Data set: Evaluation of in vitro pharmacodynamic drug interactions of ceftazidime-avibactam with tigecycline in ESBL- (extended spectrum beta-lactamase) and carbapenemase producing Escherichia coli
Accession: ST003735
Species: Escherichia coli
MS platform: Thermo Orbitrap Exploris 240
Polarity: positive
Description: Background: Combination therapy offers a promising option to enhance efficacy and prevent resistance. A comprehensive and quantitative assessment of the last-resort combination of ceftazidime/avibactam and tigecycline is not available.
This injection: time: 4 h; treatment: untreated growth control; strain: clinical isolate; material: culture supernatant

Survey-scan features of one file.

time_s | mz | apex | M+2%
592 | 598.3185 | 1.2e6 | -
592 | 274.1395 | 9.5e5 | -
593 | 265.0850 | 3.3e6 | 7
593 | 465.2008 | 2.5e6 | -
593 | 275.1235 | 9.7e5 | -
593 | 486.2552 | 5.7e5 | -
593 | 129.0656 | 5.7e5 | -
594 | 410.1917 | 7.1e5 | -
594 | 459.2446 | 6.8e5 | -
594 | 233.1494 | 5.8e5 | -
594 | 217.1545 | 5.6e5 | -
595 | 298.1869 | 2.2e6 | -
595 | 274.1758 | 1.4e6 | -
596 | 376.1711 | 3.6e6 | -
596 | 370.1581 | 1.3e6 | -
596 | 287.1479 | 1.3e6 | -
597 | 233.1130 | 3.9e6 | -
597 | 483.2556 | 1.6e6 | -
597 | 175.1075 | 9.8e5 | -
597 | 393.2491 | 5.4e5 | -
597 | 390.1867 | 3.6e6 | -
597 | 269.1526 | 1.2e6 | -
597 | 286.1423 | 7.1e5 | -
598 | 118.0861 | 6.2e6 | -
598 | 90.0548 | 4.6e6 | -
598 | 408.1761 | 2.3e6 | -
598 | 468.2084 | 1.8e6 | -
598 | 269.1508 | 1.5e6 | -
598 | 437.2502 | 1.1e6 | -
598 | 161.0919 | 7.1e5 | -
598 | 274.1869 | 6.7e5 | -
598 | 269.1728 | 6.7e5 | -
599 | 423.2597 | 6.4e6 | 4
599 | 186.1235 | 4.8e6 | -
599 | 76.0391 | 2.3e6 | -
599 | 488.3074 | 7.8e5 | -
599 | 473.1873 | 6.7e5 | -
600 | 170.0922 | 1.8e6 | -
600 | 533.2323 | 6.8e5 | -
601 | 284.1713 | 1.8e6 | 12
601 | 260.1967 | 8.9e5 | -
601 | 594.2973 | 5.9e5 | -
602 | 123.0847 | 2.4e6 | -
602 | 247.1191 | 1.2e6 | -
602 | 432.2083 | 5.5e5 | -
602 | 674.4069 | 5.3e5 | -
603 | 72.0806 | 5.2e6 | -
603 | 269.1104 | 3.1e6 | -
603 | 258.1559 | 9.6e5 | -
603 | 285.0842 | 6.5e5 | -
604 | 493.2497 | 5.2e6 | 6
604 | 150.0581 | 4.2e6 | -
604 | 446.2967 | 3.2e6 | -
604 | 148.0602 | 2.9e6 | -
604 | 248.1260 | 1.4e6 | -
604 | 72.0794 | 1.3e6 | -
604 | 580.2815 | 1.1e6 | 76
604 | 229.1180 | 9.6e5 | -
604 | 515.2318 | 7.6e5 | -
604 | 130.0496 | 6.6e5 | -
605 | 334.1604 | 3.6e6 | -
605 | 356.1425 | 5.9e5 | -
606 | 104.0704 | 4.5e6 | -
606 | 269.1131 | 3.0e6 | -
606 | 308.1237 | 5.8e5 | -
607 | 118.0861 | 6.4e6 | -
607 | 90.0548 | 4.5e6 | -
607 | 150.0581 | 4.4e6 | -
607 | 475.2393 | 2.6e6 | -
607 | 190.1184 | 2.3e6 | -
607 | 291.0972 | 1.6e6 | -
607 | 167.0894 | 8.5e5 | -
607 | 244.1655 | 6.2e5 | -
607 | 624.2973 | 6.2e5 | -
608 | 86.0963 | 5.5e6 | -
608 | 414.2091 | 1.2e6 | -
608 | 458.2968 | 6.7e5 | -
609 | 304.1499 | 7.1e5 | -
609 | 179.1282 | 2.4e6 | -
609 | 751.3717 | 1.3e6 | -
609 | 388.1346 | 9.8e5 | -
609 | 179.6296 | 6.2e5 | -
609 | 379.2312 | 5.4e5 | -
610 | 104.0704 | 4.0e6 | -
610 | 358.2463 | 8.1e5 | -
611 | 106.0497 | 1.8e6 | -
611 | 191.1024 | 9.3e5 | -
611 | 112.0868 | 8.4e5 | -
611 | 110.0568 | 7.3e5 | -
612 | 457.2399 | 1.6e6 | -
612 | 60.0443 | 7.3e5 | -
612 | 410.1552 | 6.7e5 | -
612 | 307.1162 | 5.8e5 | -
613 | 345.2492 | 2.1e6 | -
613 | 587.2596 | 1.3e6 | -
613 | 681.3190 | 5.4e5 | -
614 | 104.0705 | 3.7e6 | -
614 | 270.1809 | 3.0e6 | -
614 | 561.7979 | 1.0e6 | -
614 | 354.2131 | 5.4e5 | -
615 | 568.2718 | 4.2e6 | -
615 | 291.1424 | 2.3e6 | -
615 | 269.1529 | 2.1e6 | -
615 | 346.0544 | 6.6e5 | -
616 | 270.1577 | 3.1e6 | -
616 | 390.1868 | 2.4e6 | -
616 | 269.1700 | 2.0e6 | -
616 | 269.1481 | 7.4e5 | -
616 | 608.2663 | 6.9e5 | -
616 | 269.2193 | 5.7e5 | -
617 | 118.0861 | 5.6e6 | -
617 | 251.1500 | 2.9e6 | -
617 | 412.1840 | 9.5e5 | -
617 | 331.1609 | 7.0e5 | -
618 | 272.1350 | 3.7e6 | -
618 | 329.1816 | 5.6e5 | -
618 | 513.2661 | 5.3e5 | -
619 | 270.1577 | 2.8e6 | -
619 | 156.0767 | 2.5e6 | 7
619 | 67.2906 | 5.6e5 | -
620 | 269.1679 | 2.0e6 | -
620 | 515.2818 | 1.7e6 | -
620 | 555.2289 | 1.2e6 | -
620 | 568.2598 | 6.9e5 | -
620 | 110.0712 | 6.0e5 | -
620 | 228.4171 | 5.5e5 | -
621 | 118.0861 | 5.0e6 | -
621 | 502.2502 | 3.7e6 | -
621 | 489.2187 | 3.1e6 | -
621 | 246.1101 | 2.2e6 | -
621 | 70.0638 | 1.9e6 | -
621 | 516.3134 | 1.6e6 | -
621 | 591.2975 | 1.2e6 | -
622 | 578.2659 | 2.7e6 | -
622 | 267.0949 | 1.4e6 | -
622 | 343.1721 | 6.9e5 | -
622 | 61.2787 | 6.7e5 | -
622 | 148.0603 | 5.9e5 | -
622 | 536.3074 | 1.2e6 | -
622 | 356.1425 | 7.4e5 | -
622 | 245.1669 | 5.3e5 | -
623 | 525.3388 | 2.5e6 | -
623 | 755.3554 | 1.4e6 | 11
624 | 475.2394 | 1.5e6 | -
624 | 604.2814 | 9.3e5 | -
624 | 199.0824 | 6.6e5 | -
624 | 420.1852 | 5.7e5 | -
624 | 237.9629 | 5.3e5 | -
625 | 72.0806 | 3.8e6 | -
625 | 256.1654 | 2.9e6 | -
625 | 428.2864 | 1.0e6 | -
625 | 318.1657 | 9.8e5 | -
625 | 428.2105 | 9.3e5 | -
625 | 361.1714 | 7.5e5 | -
625 | 409.2553 | 7.2e5 | -
625 | 365.2179 | 6.2e5 | -
625 | 474.2190 | 5.9e5 | -
626 | 123.0847 | 1.8e6 | -
626 | 323.1842 | 1.7e6 | -
626 | 227.6547 | 1.7e6 | -
626 | 411.2347 | 7.4e5 | -
626 | 526.3425 | 6.7e5 | -
628 | 244.1290 | 4.0e6 | -
628 | 586.2822 | 3.0e6 | 6
628 | 258.1559 | 1.0e6 | -
628 | 322.1967 | 7.4e5 | -
628 | 608.2640 | 6.0e5 | -
628 | 106.0497 | 5.5e5 | -
629 | 168.0765 | 4.6e6 | -
629 | 90.0548 | 4.3e6 | -
629 | 372.1874 | 1.1e6 | -
629 | 460.2331 | 1.1e6 | -
629 | 485.2348 | 7.2e5 | -
629 | 430.1929 | 5.8e5 | -
629 | 359.2398 | 5.3e5 | -
630 | 118.0861 | 5.7e6 | -
630 | 384.1874 | 3.0e6 | -
630 | 229.1293 | 1.9e6 | -
630 | 506.2240 | 6.1e5 | 16
631 | 467.2607 | 1.4e6 | -
631 | 244.1653 | 8.7e5 | -
631 | 600.3130 | 6.1e5 | -
631 | 387.1981 | 5.4e5 | -
632 | 104.0705 | 3.6e6 | -
632 | 227.1025 | 2.3e6 | -
632 | 230.1497 | 1.1e6 | -
633 | 275.1347 | 4.3e6 | -
633 | 293.1129 | 1.1e6 | -
633 | 346.1605 | 6.0e5 | -
634 | 147.0762 | 3.2e6 | -
634 | 237.0901 | 1.4e6 | -
634 | 581.8135 | 1.1e6 | -
634 | 520.2764 | 1.1e6 | -
634 | 556.2717 | 8.5e5 | -
634 | 511.3232 | 7.8e5 | -
634 | 230.1133 | 5.6e5 | -
634 | 359.2649 | 9.0e5 | -
634 | 458.2968 | 8.1e5 | -
636 | 414.1979 | 1.2e6 | -
636 | 562.2709 | 9.5e5 | -
638 | 345.2240 | 1.8e6 | -
638 | 120.0806 | 1.5e6 | -
639 | 104.0705 | 3.3e6 | -
639 | 290.2089 | 1.4e6 | -
639 | 288.2193 | 5.7e5 | -
640 | 70.0638 | 1.6e6 | -
641 | 323.1841 | 1.4e6 | -
641 | 310.1844 | 8.4e5 | -
642 | 612.2978 | 8.5e5 | -
642 | 72.0512 | 6.2e5 | -
643 | 289.1999 | 4.8e6 | -
643 | 72.0806 | 3.6e6 | -
644 | 609.3821 | 7.7e5 | -
645 | 575.3980 | 1.3e6 | -
645 | 272.1350 | 8.6e5 | -
645 | 362.1555 | 8.0e5 | -
646 | 176.1028 | 5.2e6 | -
646 | 159.0762 | 3.8e6 | -
646 | 203.1501 | 2.3e6 | -
646 | 189.0868 | 1.2e6 | -
646 | 198.0848 | 6.0e5 | -
646 | 90.0548 | 3.8e6 | -
646 | 288.2163 | 1.0e6 | -
646 | 260.1863 | 8.1e5 | -
646 | 74.0599 | 7.3e5 | -
646 | 376.1711 | 7.1e5 | -
647 | 288.2108 | 2.0e6 | -
648 | 603.3339 | 3.5e6 | 6
648 | 519.3859 | 1.1e6 | -
649 | 274.1872 | 4.7e6 | -
649 | 120.0806 | 1.6e6 | -
649 | 260.2038 | 1.3e6 | -
649 | 467.2607 | 9.3e5 | -
649 | 372.2368 | 9.0e5 | -
649 | 122.0832 | 7.6e5 | -
649 | 186.6222 | 7.4e5 | -
649 | 282.1787 | 6.8e5 | -
650 | 130.0495 | 3.9e6 | -
650 | 72.0806 | 3.5e6 | -
650 | 175.1187 | 5.9e5 | -
651 | 428.2613 | 1.6e6 | -
652 | 330.1768 | 1.8e6 | -
652 | 403.2296 | 1.3e6 | -
652 | 744.3511 | 6.3e5 | -
652 | 411.7265 | 5.6e5 | -
653 | 457.2400 | 4.2e6 | -
653 | 346.1830 | 1.9e6 | -
653 | 288.1942 | 1.4e6 | -
653 | 414.1979 | 1.2e6 | -
653 | 359.2397 | 7.7e5 | -
653 | 289.1126 | 5.4e5 | -
654 | 245.1130 | 1.2e6 | -
654 | 290.1343 | 5.7e5 | -
655 | 267.1006 | 4.4e6 | 7
655 | 343.1719 | 2.4e6 | -
656 | 556.3191 | 1.6e6 | -
656 | 153.0769 | 1.6e6 | -
656 | 297.1075 | 8.8e5 | -
656 | 130.0527 | 7.4e5 | -
657 | 218.1245 | 3.7e6 | -
657 | 85.0282 | 7.8e5 | -
657 | 228.4166 | 7.6e5 | -
657 | 495.0775 | 6.4e5 | -
658 | 476.2818 | 1.7e6 | -
658 | 149.0572 | 1.7e6 | -
658 | 131.0336 | 1.4e6 | -
658 | 260.1867 | 1.2e6 | -
658 | 290.2096 | 7.1e5 | -
658 | 130.0535 | 6.7e5 | -
658 | 451.2657 | 6.2e5 | -
659 | 295.1780 | 8.8e5 | -
660 | 130.0530 | 5.8e5 | -
660 | 243.1701 | 4.7e6 | -
660 | 261.1938 | 3.6e6 | -
660 | 519.3858 | 1.9e6 | -
660 | 84.0791 | 1.7e6 | -
660 | 129.1021 | 1.5e6 | -
660 | 288.1203 | 1.3e6 | -
660 | 456.2085 | 1.3e6 | -
660 | 84.0806 | 1.0e6 | -
660 | 361.7005 | 9.8e5 | -
660 | 244.1289 | 9.7e5 | -
660 | 282.1785 | 8.6e5 | -
660 | 84.0804 | 8.4e5 | -
660 | 65.0496 | 8.1e5 | -
660 | 502.2974 | 7.9e5 | -
661 | 299.0998 | 1.3e6 | -
661 | 177.0868 | 9.5e5 | -
661 | 538.2849 | 5.3e5 | -
662 | 528.3133 | 6.5e6 | 4
662 | 376.1711 | 1.6e6 | -
662 | 246.1811 | 9.5e5 | -
662 | 748.3721 | 6.3e5 | -
662 | 546.2400 | 5.8e5 | -
663 | 499.2981 | 4.4e6 | 4
663 | 488.3073 | 1.7e6 | -
663 | 514.2978 | 1.0e6 | -
663 | 584.2664 | 7.5e5 | -
664 | 409.2442 | 6.1e6 | 3
664 | 260.1603 | 2.3e6 | -
664 | 343.2336 | 2.1e6 | -
664 | 415.1932 | 1.5e6 | -
664 | 201.0868 | 9.4e5 | -
664 | 442.2293 | 6.6e5 | -
664 | 559.3806 | 5.7e5 | -
665 | 70.0650 | 3.8e6 | -
665 | 485.3076 | 1.1e6 | -
665 | 612.3454 | 9.5e5 | -
665 | 568.2715 | 8.5e5 | -
665 | 737.3563 | 5.8e5 | -
666 | 302.1707 | 4.2e6 | -
666 | 72.0806 | 3.4e6 | -
666 | 458.2969 | 2.1e6 | -
666 | 203.1388 | 1.0e6 | -
666 | 189.0868 | 7.2e5 | -
666 | 357.2241 | 5.6e5 | -
667 | 319.1397 | 5.3e6 | -
667 | 331.2336 | 4.6e6 | -
667 | 446.7350 | 4.0e6 | -
667 | 150.0581 | 3.7e6 | -
667 | 618.3235 | 3.1e6 | 6
667 | 354.1149 | 1.4e6 | 10
667 | 362.1555 | 1.3e6 | -
667 | 543.2401 | 8.0e5 | -
668 | 446.2427 | 1.9e6 | 11
668 | 343.1609 | 1.8e6 | -
668 | 499.2505 | 1.3e6 | 14
668 | 469.2765 | 6.5e5 | -
668 | 529.3336 | 6.0e5 | -
668 | 423.2599 | 5.7e5 | -
669 | 412.1711 | 5.5e6 | 3
669 | 90.0548 | 3.5e6 | -
669 | 219.0973 | 1.2e6 | -
669 | 180.0865 | 5.6e5 | -
670 | 190.1184 | 3.1e6 | -
670 | 324.1185 | 1.0e6 | -
670 | 173.0918 | 6.9e5 | -
671 | 72.0806 | 3.4e6 | -
671 | 390.2113 | 1.9e6 | -
671 | 389.2390 | 1.5e6 | -
671 | 354.1768 | 8.8e5 | -
671 | 368.1463 | 6.3e5 | -
671 | 473.2822 | 5.6e5 | -
672 | 118.0861 | 5.2e6 | -
672 | 70.0650 | 4.3e6 | -
672 | 90.0548 | 3.5e6 | -
672 | 104.0705 | 2.6e6 | -
672 | 242.1861 | 1.9e6 | -
672 | 603.3338 | 1.8e6 | -
672 | 84.0442 | 7.6e5 | -
672 | 231.0973 | 5.8e5 | -
672 | 490.2979 | 5.3e5 | -
672 | 288.2108 | 1.0e6 | -
672 | 566.7736 | 6.1e5 | -
672 | 519.3858 | 5.4e5 | -
673 | 122.0832 | 5.5e5 | -
674 | 375.2234 | 3.4e6 | -
674 | 289.1999 | 3.2e6 | 5
674 | 274.2123 | 2.5e6 | -
674 | 575.3977 | 7.9e5 | -
675 | 625.2932 | 6.2e5 | -
676 | 376.1711 | 3.4e6 | 2
676 | 387.1871 | 1.7e6 | 9
676 | 690.4021 | 8.6e5 | -
676 | 207.0973 | 7.2e5 | -
677 | 625.3406 | 5.4e6 | 5
677 | 201.0868 | 3.1e6 | -
677 | 317.2179 | 2.0e6 | -
677 | 604.2815 | 1.1e6 | -
677 | 369.2493 | 5.6e5 | -
678 | 342.1769 | 3.6e6 | -
678 | 313.1742 | 2.8e6 | -
678 | 225.1232 | 8.2e5 | -
679 | 584.3393 | 1.4e6 | -
679 | 260.1604 | 1.0e6 | -
679 | 388.1824 | 9.3e5 | -
679 | 240.0978 | 9.0e5 | -
679 | 667.3512 | 8.5e5 | -
679 | 665.3607 | 6.9e5 | -
679 | 223.0746 | 6.5e5 | -
680 | 334.1795 | 2.6e6 | -
680 | 375.2058 | 2.2e6 | 6
680 | 610.2819 | 1.4e6 | -
680 | 410.1642 | 5.6e5 | -
681 | 601.3408 | 1.9e6 | -
681 | 641.3759 | 1.5e6 | 8
681 | 746.3819 | 1.4e6 | 9
681 | 375.2347 | 1.2e6 | -
681 | 321.1918 | 1.1e6 | -
682 | 156.1494 | 7.0e5 | -
682 | 383.2263 | 5.3e5 | -
682 | 255.1338 | 5.3e5 | -
683 | 104.0705 | 2.5e6 | -
683 | 440.2374 | 1.1e6 | -
683 | 417.2452 | 7.2e5 | -
683 | 472.2034 | 6.5e5 | -
683 | 451.2296 | 5.8e5 | -
684 | 558.3238 | 3.1e6 | 4
685 | 218.1134 | 1.9e6 | -
685 | 486.2918 | 1.8e6 | -
